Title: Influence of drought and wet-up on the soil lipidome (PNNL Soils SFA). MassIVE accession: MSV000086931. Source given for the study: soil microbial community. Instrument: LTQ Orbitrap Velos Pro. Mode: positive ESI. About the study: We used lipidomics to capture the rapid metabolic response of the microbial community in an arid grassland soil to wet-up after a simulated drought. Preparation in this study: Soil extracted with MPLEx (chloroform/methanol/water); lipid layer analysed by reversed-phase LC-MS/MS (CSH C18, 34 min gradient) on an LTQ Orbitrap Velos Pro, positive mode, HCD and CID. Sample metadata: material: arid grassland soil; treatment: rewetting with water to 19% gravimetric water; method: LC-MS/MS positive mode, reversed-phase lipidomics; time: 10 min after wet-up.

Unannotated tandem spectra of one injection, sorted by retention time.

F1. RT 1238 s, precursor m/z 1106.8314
main peaks [over 25%]: [1106.8324]
other peaks [up to 25%]: [101.0594]

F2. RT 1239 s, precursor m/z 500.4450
main peaks [over 25%]: [455.4143 482.3892]
other peaks [up to 25%]: [163.1347 177.1618 191.1133 255.2187 447.4402 464.4556 465.3969 483.4048]

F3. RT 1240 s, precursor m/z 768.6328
main peaks [over 25%]: [500.3937 768.6359]
other peaks [up to 25%]: [144.1015 184.0730 236.1487 454.3517 482.3835 487.3736 504.3889 736.6063]

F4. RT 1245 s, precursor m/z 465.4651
main peaks [over 25%]: [429.4136 447.4474]
other peaks [up to 25%]: [109.0570 123.1291 137.0762 193.1609 359.3331 373.4143 405.3322 448.5394]

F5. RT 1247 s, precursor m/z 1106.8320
main peaks [over 25%]: [1106.0874 1106.9175]

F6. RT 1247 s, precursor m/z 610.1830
main peaks [over 25%]: [221.0842 266.9989 281.0508 355.0695]
other peaks [up to 25%]: [147.0655 149.0447 285.0092 299.0613 400.9843 415.0362]

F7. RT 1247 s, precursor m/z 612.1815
main peaks [over 25%]: [221.0839 355.0693 356.0699 357.0670]
other peaks [up to 25%]: [149.0445 223.0805 266.9985 281.0503 283.0475 402.9818]

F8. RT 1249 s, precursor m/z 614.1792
main peaks [over 25%]: [221.0839 223.0803 283.0476 356.0702 357.0669 358.0670 359.0648]
other peaks [up to 25%]: [268.9955 287.0062 355.0695]

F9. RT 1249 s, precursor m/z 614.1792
main peaks [over 25%]: [356.0569 357.0486 358.0180 359.0083]
other peaks [up to 25%]: [283.0006 355.0331 373.0356 375.1270 581.1078 596.9702]

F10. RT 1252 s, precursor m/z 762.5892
main peaks [over 25%]: [183.9709]
other peaks [up to 25%]: [184.9463 185.9952 480.4321 482.4650 498.3956 500.3691 743.8274 744.7384]

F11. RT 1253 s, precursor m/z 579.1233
main peaks [over 25%]: [221.0103 357.0930 417.0999 560.5363 561.5319]
other peaks [up to 25%]: [223.0812 280.9640 355.1748 415.0874 491.2027]

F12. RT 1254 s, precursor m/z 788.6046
main peaks [over 25%]: [184.0066 185.0323]
other peaks [up to 25%]: [186.0554 524.4254 770.7590]

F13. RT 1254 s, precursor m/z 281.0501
main peaks [over 25%]: [164.9771 245.1233 263.1734]
other peaks [up to 25%]: [139.1422 199.1954 224.9970 231.2811 235.9340 243.0265 264.2517]

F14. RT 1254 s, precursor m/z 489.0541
main peaks [over 25%]: [400.9838]
other peaks [up to 25%]: [147.0653 149.0445 177.0545 236.1490 418.9944 470.3828 489.0557]

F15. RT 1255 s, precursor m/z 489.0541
main peaks [over 25%]: [401.0027 470.4277 471.4626]
other peaks [up to 25%]: [349.3333 402.0334 419.0240 430.4429 453.5030 472.3847 480.0740]

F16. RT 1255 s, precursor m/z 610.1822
main peaks [over 25%]: [221.0843 355.0696]
other peaks [up to 25%]: [147.0656 149.0447 266.9989 281.0508 285.0092 299.0614 400.9843 415.0362]

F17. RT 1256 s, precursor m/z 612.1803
main peaks [over 25%]: [221.0841 355.0695 356.0700 357.0671]
other peaks [up to 25%]: [149.0446 223.0805 266.9986 281.0504 283.0477 402.9817]

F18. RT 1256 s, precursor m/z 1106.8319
main peaks [over 25%]: [1106.1976 1106.9790]

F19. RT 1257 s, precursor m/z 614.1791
main peaks [over 25%]: [223.0806 357.0672 358.0676 359.0647]
other peaks [up to 25%]: [221.0841 268.9961 283.0479 287.0063 355.0697 356.0704]

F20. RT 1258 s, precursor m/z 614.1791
main peaks [over 25%]: [356.0632 357.0330 358.0512 359.0460]
other peaks [up to 25%]: [283.0317 355.0601 373.1301 375.1504 581.1031 597.0539]

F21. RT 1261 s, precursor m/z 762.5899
main peaks [over 25%]: [184.0316]
other peaks [up to 25%]: [185.0207 186.0083 478.4907 496.4004 498.4791 500.4266 502.5097 600.7056 744.6995]

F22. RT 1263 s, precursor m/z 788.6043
main peaks [over 25%]: [183.9924]
other peaks [up to 25%]: [184.9786 186.0316 770.7210]

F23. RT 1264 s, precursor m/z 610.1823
main peaks [over 25%]: [221.0841 355.0694]
other peaks [up to 25%]: [147.0654 149.0446 266.9987 281.0505 285.0089 299.0612 400.9841 415.0358]

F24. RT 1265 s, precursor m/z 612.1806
main peaks [over 25%]: [221.0840 355.0691 356.0698 357.0668]
other peaks [up to 25%]: [149.0445 223.0803 266.9987 281.0504 283.0478 402.9819]

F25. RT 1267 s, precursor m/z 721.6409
main peaks [over 25%]: [380.3156 721.6440]
other peaks [up to 25%]: [116.0703 184.0732 185.0769 352.2846 381.3187 398.3262 439.3891 440.3925]

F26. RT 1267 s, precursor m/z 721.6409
main peaks [over 25%]: [184.0585 380.3198]
other peaks [up to 25%]: [352.3945 366.3466 381.3126 398.3516 439.4380 566.6811 662.6628 703.6983]

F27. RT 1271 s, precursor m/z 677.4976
main peaks [over 25%]: [151.0221]
other peaks [up to 25%]: [423.4678 536.5137 633.6514 658.6629 659.6880]

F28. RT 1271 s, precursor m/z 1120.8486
main peaks [over 25%]: [1120.8467]
other peaks [up to 25%]: [111.0437 143.0702]

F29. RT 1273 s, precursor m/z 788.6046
main peaks [over 25%]: [183.9900 185.0135]
other peaks [up to 25%]: [185.9900 421.4455 523.5443 546.5682 564.3696 663.8094 770.6994]

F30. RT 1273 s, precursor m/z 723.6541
main peaks [over 25%]: [380.4670 381.4208 440.5233]
other peaks [up to 25%]: [382.4357 393.4661 398.4641 399.4510 411.4834 439.5283 663.8149]

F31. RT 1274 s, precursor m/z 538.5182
main peaks [over 25%]: [520.5289]
other peaks [up to 25%]: [266.2471 272.2144 284.2434 521.3999]

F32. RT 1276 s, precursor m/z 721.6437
main peaks [over 25%]: [380.3287]
other peaks [up to 25%]: [366.3547 378.3494 381.3350 398.3540 439.4457 440.5180 662.7091]

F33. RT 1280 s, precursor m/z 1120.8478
main peaks [over 25%]: [1120.2214 1120.9850]

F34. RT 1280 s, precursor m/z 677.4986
main peaks [over 25%]: [151.0474 659.6364]
other peaks [up to 25%]: [379.4441 397.4398 421.4176 536.6398 641.7264 649.7648 658.7036 660.4772]

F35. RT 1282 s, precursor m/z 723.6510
main peaks [over 25%]: [380.3153 381.3184 723.6502]
other peaks [up to 25%]: [116.0702 265.2523 382.3214 399.3287 439.3887 440.3921 441.3942]

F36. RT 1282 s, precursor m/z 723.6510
main peaks [over 25%]: [380.3864 381.3630 440.4553]
other peaks [up to 25%]: [382.3320 398.2987 399.3724 439.5073 472.4492 663.6772 705.7778]

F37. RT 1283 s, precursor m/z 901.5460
main peaks [over 25%]: [605.2684 623.2589 883.5541]
other peaks [up to 25%]: [873.6135 884.6524]

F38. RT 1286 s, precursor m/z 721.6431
main peaks [over 25%]: [380.3296]
other peaks [up to 25%]: [184.0063 366.4099 381.3073 398.3204 439.4001 440.4828 566.5810 662.6306 703.6636]

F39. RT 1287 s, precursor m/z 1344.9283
main peaks [over 25%]: [1162.0597 1247.1116 1327.2291]
other peaks [up to 25%]: [472.2490 862.1003 886.7207 1267.1129 1282.3470 1283.2106 1299.3324]

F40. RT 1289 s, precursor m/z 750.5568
main peaks [over 25%]: [184.0731 486.3806 496.2493 498.3762 500.3939 551.3327 607.3923]
other peaks [up to 25%]: [366.8020 488.3892 495.2323]

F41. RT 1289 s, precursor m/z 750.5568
main peaks [over 25%]: [663.3819 732.7737]
other peaks [up to 25%]: [364.2032 470.4035 482.4443 486.4107 498.4249 500.2802 607.4037 609.6024]

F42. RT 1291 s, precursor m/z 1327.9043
main peaks [over 25%]: [495.2899 608.5220 663.4302 664.4486 665.4354]
other peaks [up to 25%]: [496.2524 551.4155 552.4137 607.3666 609.4678]

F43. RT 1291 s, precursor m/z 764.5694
main peaks [over 25%]: [183.9995]
other peaks [up to 25%]: [185.0768 186.0953 468.5208 482.3748 500.4250 609.6344 623.5664 746.8296 747.6859]

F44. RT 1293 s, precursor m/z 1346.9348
main peaks [over 25%]: [487.3335 932.4920 979.7216 1153.1399 1329.1611]
other peaks [up to 25%]: [303.1289 683.5928 874.8743 1035.1101 1160.9611]

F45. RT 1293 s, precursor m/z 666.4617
main peaks [over 25%]: [496.2682 497.2719 498.2743 553.3340 554.3373]
other peaks [up to 25%]: [440.2068 441.2084 442.2108 610.4009 648.5915]

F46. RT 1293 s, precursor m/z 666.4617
main peaks [over 25%]: [609.5166 610.4412]
other peaks [up to 25%]: [553.4277 554.3994 608.6110 648.6158]

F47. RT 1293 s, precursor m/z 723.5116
main peaks [over 25%]: [116.0703 380.3147 381.3185]
other peaks [up to 25%]: [439.3904 440.3922 472.3991 486.4126 495.2256 552.3101 608.3954]

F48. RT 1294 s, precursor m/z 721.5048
main peaks [over 25%]: [184.0731 380.3156 566.5212]
other peaks [up to 25%]: [116.0704 443.3119 495.2423 496.2398 551.3013 607.3771 608.3818]

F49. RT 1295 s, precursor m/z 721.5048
main peaks [over 25%]: [380.3026 565.6426 566.5757 703.7137]
other peaks [up to 25%]: [184.0167 381.4371 439.4658 580.7457 702.6832 711.6132]

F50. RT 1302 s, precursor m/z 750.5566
main peaks [over 25%]: [479.2133 495.2358 498.3792 551.3149 552.3153]
other peaks [up to 25%]: [325.9676 332.6665 378.0744 518.3571 651.0671]

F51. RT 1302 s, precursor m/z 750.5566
main peaks [over 25%]: [663.4924 732.6509]
other peaks [up to 25%]: [394.3322 486.4558 488.3536 498.3653 500.4583 609.7393 714.9022 731.7054]

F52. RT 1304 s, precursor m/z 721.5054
main peaks [over 25%]: [184.0731 380.3153 566.5210]
other peaks [up to 25%]: [116.0700 194.1026 439.3891 495.2419 500.8354 574.9365 607.3676]

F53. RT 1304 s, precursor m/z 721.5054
main peaks [over 25%]: [380.2622 565.5583 566.5312 703.6575]
other peaks [up to 25%]: [184.0951 439.2567 580.6041 653.4004 685.5625 702.6641]

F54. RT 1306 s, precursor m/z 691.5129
main peaks [over 25%]: [151.0029 550.5847]
other peaks [up to 25%]: [150.0184 523.4762 549.5993 672.7600 673.6702]

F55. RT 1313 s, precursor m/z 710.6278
main peaks [over 25%]: [488.4843]
other peaks [up to 25%]: [486.4969 489.4772 691.7412 692.7000]

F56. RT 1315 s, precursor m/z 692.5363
main peaks [over 25%]: [692.5358]
other peaks [up to 25%]: [164.0926 165.0968]

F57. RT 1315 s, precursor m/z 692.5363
main peaks [over 25%]: [164.0280 165.0226]
other peaks [up to 25%]: [674.7021]

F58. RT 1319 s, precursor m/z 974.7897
main peaks [over 25%]: [974.7889]
other peaks [up to 25%]: [111.0438 115.0751 143.0703]

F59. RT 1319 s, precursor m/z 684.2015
main peaks [over 25%]: [221.0839 341.0170 355.0692 359.0276]
other peaks [up to 25%]: [149.0445 207.0320 225.0425 281.0503 429.0875 665.5889]

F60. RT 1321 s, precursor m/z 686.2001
main peaks [over 25%]: [149.0447 221.0842 341.0174 342.0178 343.0150 355.0695 357.0675 359.0277 361.0256 431.0866]

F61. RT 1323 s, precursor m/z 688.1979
main peaks [over 25%]: [430.1223 431.0769 432.1045 433.0554]
other peaks [up to 25%]: [342.9912 356.0558 357.0228 358.0373 359.0533 429.0662]

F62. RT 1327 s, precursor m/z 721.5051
main peaks [over 25%]: [579.6332 580.5770 702.6320 703.6422]
other peaks [up to 25%]: [380.3015 439.3753 653.4567 663.6514 685.7125 704.6379]

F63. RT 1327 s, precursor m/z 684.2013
main peaks [over 25%]: [221.0842 341.0176 355.0696 359.0280 429.0882]
other peaks [up to 25%]: [147.0655 149.0448 225.0428 281.0507 400.9845]

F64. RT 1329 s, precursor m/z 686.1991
main peaks [over 25%]: [149.0447 221.0842 341.0174 342.0175 343.0153 355.0697 357.0673 359.0278 361.0258 431.0865]

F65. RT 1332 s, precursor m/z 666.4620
main peaks [over 25%]: [553.3343 554.3370 609.3960 610.3993 666.4618]
other peaks [up to 25%]: [278.2468 296.2577 314.2674 552.3323 648.5895]

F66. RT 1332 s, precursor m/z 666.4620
main peaks [over 25%]: [609.4892 610.4329 648.6716]
other peaks [up to 25%]: [553.4333 554.4033 608.6258 630.6294 647.6395]

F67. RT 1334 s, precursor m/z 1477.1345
main peaks [over 25%]: [1023.9026 1055.9974 1069.9988 1087.9854 1120.0553 1301.1732 1302.1714]
other peaks [up to 25%]: [1006.0667 1038.0308 1102.0137]

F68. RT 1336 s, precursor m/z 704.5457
main peaks [over 25%]: [164.0927 704.5460]

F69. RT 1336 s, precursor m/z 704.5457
main peaks [over 25%]: [164.0091 563.5543]
other peaks [up to 25%]: [541.4733 685.5219 686.6287]

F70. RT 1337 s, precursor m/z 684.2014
main peaks [over 25%]: [221.0839 341.0170 355.0691 359.0275 429.0875]
other peaks [up to 25%]: [149.0445 207.0320 225.0425 281.0503 400.9840]

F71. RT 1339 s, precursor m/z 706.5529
main peaks [over 25%]: [164.0928 706.5489]
other peaks [up to 25%]: [104.1067 165.0969 184.0732]

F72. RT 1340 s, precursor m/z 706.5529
main peaks [over 25%]: [164.0794 165.0708]
other peaks [up to 25%]: [687.7499 688.7352]

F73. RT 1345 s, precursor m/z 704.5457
main peaks [over 25%]: [164.0134 563.5533]
other peaks [up to 25%]: [165.0419 685.9631 686.7605 688.1088]

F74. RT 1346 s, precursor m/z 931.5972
main peaks [over 25%]: [593.2761 652.2878 653.2960 931.5932]
other peaks [up to 25%]: [579.2651 594.2820 621.2722 654.3019 857.5557]

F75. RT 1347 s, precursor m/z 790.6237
main peaks [over 25%]: [183.9880 772.7501]
other peaks [up to 25%]: [185.0061 186.0317 754.8664]

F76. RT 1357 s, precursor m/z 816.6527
main peaks [over 25%]: [184.0730]
other peaks [up to 25%]: [124.9995 185.0766 186.0774 537.2493 538.2511]

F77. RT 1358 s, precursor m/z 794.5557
main peaks [over 25%]: [164.0026 776.6505]
other peaks [up to 25%]: [368.0920 378.2665 379.3328 437.4157 438.4454 515.4335 516.4381 653.6409]

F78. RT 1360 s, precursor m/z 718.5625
main peaks [over 25%]: [164.0509 577.6290]
other peaks [up to 25%]: [699.7065 700.7051]

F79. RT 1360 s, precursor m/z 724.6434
main peaks [over 25%]: [488.5025]
other peaks [up to 25%]: [380.3817 454.4355 486.5677 489.4760 705.7568 706.7401]

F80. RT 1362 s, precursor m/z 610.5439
main peaks [over 25%]: [338.3413 592.5651]
other peaks [up to 25%]: [266.2837 272.2581 284.2944 298.2735 320.3307 352.3565 574.5552 578.5500]

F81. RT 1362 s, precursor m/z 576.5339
main peaks [over 25%]: [306.2902 324.2802 558.5809]
other peaks [up to 25%]: [270.3065 295.2932 307.2604 313.2996 319.2838 338.2862 557.6463]

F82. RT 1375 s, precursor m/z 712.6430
main peaks [over 25%]: [488.4715]
other peaks [up to 25%]: [460.4721 474.5019 489.4175 694.6862]

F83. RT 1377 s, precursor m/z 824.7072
main peaks [over 25%]: [184.0730]
other peaks [up to 25%]: [95.0846 109.1005 168.0776 658.6697 675.4306 678.3839 788.7517 806.6069 806.7665]

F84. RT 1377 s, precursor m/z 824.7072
main peaks [over 25%]: [806.7653]
other peaks [up to 25%]: [184.0130 570.4367 683.6633 765.7097 766.7059 788.7487 792.7325 796.6471 807.7082]

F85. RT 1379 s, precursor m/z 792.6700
main peaks [over 25%]: [482.4601 500.4731 528.4996]
other peaks [up to 25%]: [236.1391 510.4972 529.4905 774.7750]

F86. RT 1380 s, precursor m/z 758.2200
main peaks [over 25%]: [147.0655 149.0447 221.0842 281.0506 299.0613 341.0175 355.0696 359.0279 415.0361]
other peaks [up to 25%]: [225.0427]

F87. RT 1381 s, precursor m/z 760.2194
main peaks [over 25%]: [147.0654 149.0446 221.0841 281.0505 282.0509 283.0478 299.0611 341.0172 343.0150 417.0342]

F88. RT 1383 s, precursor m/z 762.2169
main peaks [over 25%]: [149.0446 184.0730 281.0504 283.0478 343.0150]
other peaks [up to 25%]: [147.0654 221.0840 282.0509 301.0588 417.0340]

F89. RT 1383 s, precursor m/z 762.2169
main peaks [over 25%]: [184.0002 280.9978 281.9760 282.9728 431.1212 432.0956 433.0827 505.1457 506.1486 507.1140]

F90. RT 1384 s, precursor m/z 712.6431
main peaks [over 25%]: [488.4720]
other peaks [up to 25%]: [489.4594 693.7346 694.6825]

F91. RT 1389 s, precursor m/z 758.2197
main peaks [over 25%]: [147.0654 149.0446 221.0840 281.0504 299.0610 341.0171 355.0692 359.0276 415.0358]
other peaks [up to 25%]: [225.0426]

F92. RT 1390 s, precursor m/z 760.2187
main peaks [over 25%]: [147.0653 149.0444 221.0839 281.0503 282.0510 283.0474 299.0609 341.0168 343.0150 417.0333]

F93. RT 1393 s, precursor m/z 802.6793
main peaks [over 25%]: [184.0230 640.7024]
other peaks [up to 25%]: [524.4846 622.6176 641.6896 766.8830 784.7753 785.8577]

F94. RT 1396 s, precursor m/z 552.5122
main peaks [over 25%]: [534.5856 535.5579]
other peaks [up to 25%]: [163.1926 217.2481 231.2578 285.3172 453.4851 496.3293 517.5477 533.5703]

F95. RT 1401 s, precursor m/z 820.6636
main peaks [over 25%]: [640.6326 658.6296]
other peaks [up to 25%]: [259.1876 276.2522 382.3017 478.4113 628.6207 641.4239 642.6666 802.7383]

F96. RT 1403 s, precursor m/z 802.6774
main peaks [over 25%]: [184.0158 640.6931 784.7502]
other peaks [up to 25%]: [463.3638 524.4387 633.6681 742.8580 766.7365 774.6487 785.7244]

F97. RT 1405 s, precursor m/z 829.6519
main peaks [over 25%]: [184.0730 535.2692]
other peaks [up to 25%]: [185.0766 411.3610 429.3718 517.2589 534.2618 550.2563 551.2653 801.5633]

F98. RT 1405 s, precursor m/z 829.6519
main peaks [over 25%]: [411.3185 429.3666 811.7038]
other peaks [up to 25%]: [184.0273 517.2885 534.3624 535.2744 547.4573 551.2813 812.7615]

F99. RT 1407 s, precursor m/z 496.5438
main peaks [over 25%]: [268.2617 478.5763 479.5666]
other peaks [up to 25%]: [240.2956 296.3170 352.4153 440.2403]

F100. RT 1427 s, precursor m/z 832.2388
main peaks [over 25%]: [221.0841 281.0505 341.0174 355.0695]
other peaks [up to 25%]: [147.0654 149.0446 266.9987 285.0090 299.0611 415.0359]
